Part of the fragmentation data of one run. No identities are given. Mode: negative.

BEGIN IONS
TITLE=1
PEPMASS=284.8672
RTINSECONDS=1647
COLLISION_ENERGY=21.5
112.984 9
158.889 11
252.877 100
END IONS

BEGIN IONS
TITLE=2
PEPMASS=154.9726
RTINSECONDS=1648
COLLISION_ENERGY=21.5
58.990 13
60.986 27
68.994 15
69.960 10
69.964 12
111.044 6
111.080 5
112.984 100
154.973 5
END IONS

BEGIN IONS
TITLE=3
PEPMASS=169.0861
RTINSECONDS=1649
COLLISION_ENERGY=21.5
71.049 8
73.953 4
97.064 7
125.059 8
125.096 100
169.086 39
END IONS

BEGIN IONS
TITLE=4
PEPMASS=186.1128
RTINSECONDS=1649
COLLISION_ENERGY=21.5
70.898 3
70.902 10
125.096 60
127.888 3
139.888 4
141.904 4
142.897 20
158.892 28
169.086 3
186.113 100
END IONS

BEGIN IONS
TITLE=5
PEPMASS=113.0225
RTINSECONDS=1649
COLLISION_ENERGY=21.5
68.994 100
END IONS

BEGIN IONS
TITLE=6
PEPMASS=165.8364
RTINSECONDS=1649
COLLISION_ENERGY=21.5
127.827 3
165.836 100
END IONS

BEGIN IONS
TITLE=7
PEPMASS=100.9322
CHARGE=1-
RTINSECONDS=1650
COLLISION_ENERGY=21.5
99.924 37
100.925 52
100.932 100
100.944 14
100.966 3
END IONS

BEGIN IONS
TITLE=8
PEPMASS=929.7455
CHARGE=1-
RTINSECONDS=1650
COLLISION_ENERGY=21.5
67.866 15
70.715 15
71.021 100
89.760 15
310.014 21
648.841 18
END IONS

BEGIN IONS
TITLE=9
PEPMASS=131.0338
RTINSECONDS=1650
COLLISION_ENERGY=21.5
85.064 32
87.044 100
99.925 21
113.925 94
131.034 48
END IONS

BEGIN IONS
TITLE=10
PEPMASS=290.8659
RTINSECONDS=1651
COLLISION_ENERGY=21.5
71.006 12
112.984 9
164.888 11
258.876 100
END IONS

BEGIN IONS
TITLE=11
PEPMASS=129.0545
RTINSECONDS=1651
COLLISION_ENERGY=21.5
61.987 23
69.942 100
71.028 8
84.984 11
85.028 29
99.925 9
101.023 17
129.054 10
END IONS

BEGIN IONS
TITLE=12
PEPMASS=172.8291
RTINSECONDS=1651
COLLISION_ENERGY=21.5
59.012 6
76.958 3
111.080 49
112.984 5
128.881 2
129.055 4
129.091 4
129.878 8
156.893 3
172.830 100
END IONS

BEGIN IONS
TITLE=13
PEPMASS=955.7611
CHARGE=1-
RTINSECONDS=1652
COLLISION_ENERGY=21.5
68.092 62
81.028 60
117.903 59
207.049 67
254.006 66
261.272 79
353.342 100
451.702 85
504.697 69
704.987 78
END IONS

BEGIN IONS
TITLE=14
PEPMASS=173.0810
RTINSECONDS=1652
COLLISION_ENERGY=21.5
59.012 6
111.080 61
112.984 7
115.919 5
116.927 5
127.111 4
129.091 8
129.878 30
156.895 4
173.081 100
END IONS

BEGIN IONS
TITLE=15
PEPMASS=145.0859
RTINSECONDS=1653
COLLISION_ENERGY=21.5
71.060 10
83.049 18
99.080 8
99.924 6
100.932 35
101.059 15
115.919 100
116.920 11
116.927 4
145.086 12
END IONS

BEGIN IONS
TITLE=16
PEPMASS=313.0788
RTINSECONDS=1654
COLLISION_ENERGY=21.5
75.007 84
91.021 100
163.839 4
255.232 16
END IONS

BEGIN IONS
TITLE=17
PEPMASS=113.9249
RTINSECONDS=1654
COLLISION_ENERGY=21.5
59.049 6
68.994 100
69.998 89
97.930 6
113.925 33
END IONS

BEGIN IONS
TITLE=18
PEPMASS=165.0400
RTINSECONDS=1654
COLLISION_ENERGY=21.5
52.968 8
87.987 7
121.028 59
121.035 11
149.008 100
165.040 67
END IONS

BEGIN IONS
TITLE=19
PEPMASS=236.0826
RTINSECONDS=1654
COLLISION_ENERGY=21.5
91.930 24
103.919 58
145.930 21
174.009 17
176.024 57
178.040 100
203.864 17
203.940 26
204.940 20
236.085 15
END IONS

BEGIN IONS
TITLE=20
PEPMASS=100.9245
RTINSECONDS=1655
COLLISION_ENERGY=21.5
57.033 6
100.925 100
END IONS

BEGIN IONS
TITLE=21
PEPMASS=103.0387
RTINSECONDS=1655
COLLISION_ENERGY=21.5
57.033 100
59.049 19
61.987 6
100.924 6
103.039 23
END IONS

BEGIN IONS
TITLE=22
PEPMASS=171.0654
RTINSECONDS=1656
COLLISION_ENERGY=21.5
74.960 17
76.956 16
109.064 17
111.081 12
112.115 9
112.984 46
127.075 100
171.066 75
END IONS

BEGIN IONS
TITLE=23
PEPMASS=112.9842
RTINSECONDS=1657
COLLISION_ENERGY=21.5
68.994 100
112.984 10
END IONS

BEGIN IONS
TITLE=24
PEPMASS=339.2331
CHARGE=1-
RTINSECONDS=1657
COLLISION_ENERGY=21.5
163.112 4
339.233 100
END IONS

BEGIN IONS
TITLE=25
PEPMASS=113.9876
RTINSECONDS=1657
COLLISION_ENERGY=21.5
59.049 5
68.994 100
69.027 43
69.998 89
97.930 5
113.988 18
END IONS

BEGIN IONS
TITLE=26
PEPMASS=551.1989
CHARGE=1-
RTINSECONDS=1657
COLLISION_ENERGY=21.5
68.994 10
112.984 100
END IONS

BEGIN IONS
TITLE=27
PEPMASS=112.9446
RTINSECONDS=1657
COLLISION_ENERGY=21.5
68.994 100
END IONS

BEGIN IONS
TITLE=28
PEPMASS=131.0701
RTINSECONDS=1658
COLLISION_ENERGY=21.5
83.956 12
85.064 39
87.044 100
99.924 34
113.925 71
131.070 89
END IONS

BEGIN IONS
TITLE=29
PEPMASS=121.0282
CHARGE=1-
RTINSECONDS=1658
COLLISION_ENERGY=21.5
56.896 2
94.028 4
121.028 100
END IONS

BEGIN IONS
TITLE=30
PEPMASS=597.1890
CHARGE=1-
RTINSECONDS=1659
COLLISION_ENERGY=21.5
71.093 8
71.097 6
100.932 17
112.984 15
115.919 47
158.974 100
END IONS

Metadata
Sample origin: Solanum lycopersicum
Instrument: Thermo Q Exactive Plus Orbitrap
Preparation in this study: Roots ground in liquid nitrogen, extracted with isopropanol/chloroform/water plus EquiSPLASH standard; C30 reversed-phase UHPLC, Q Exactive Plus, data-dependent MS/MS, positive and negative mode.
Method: C30 reversed phase, negative mode
Strain: Moneymaker
Material: roots
Treatment: hypoxia (48 h waterlogging)
Extract: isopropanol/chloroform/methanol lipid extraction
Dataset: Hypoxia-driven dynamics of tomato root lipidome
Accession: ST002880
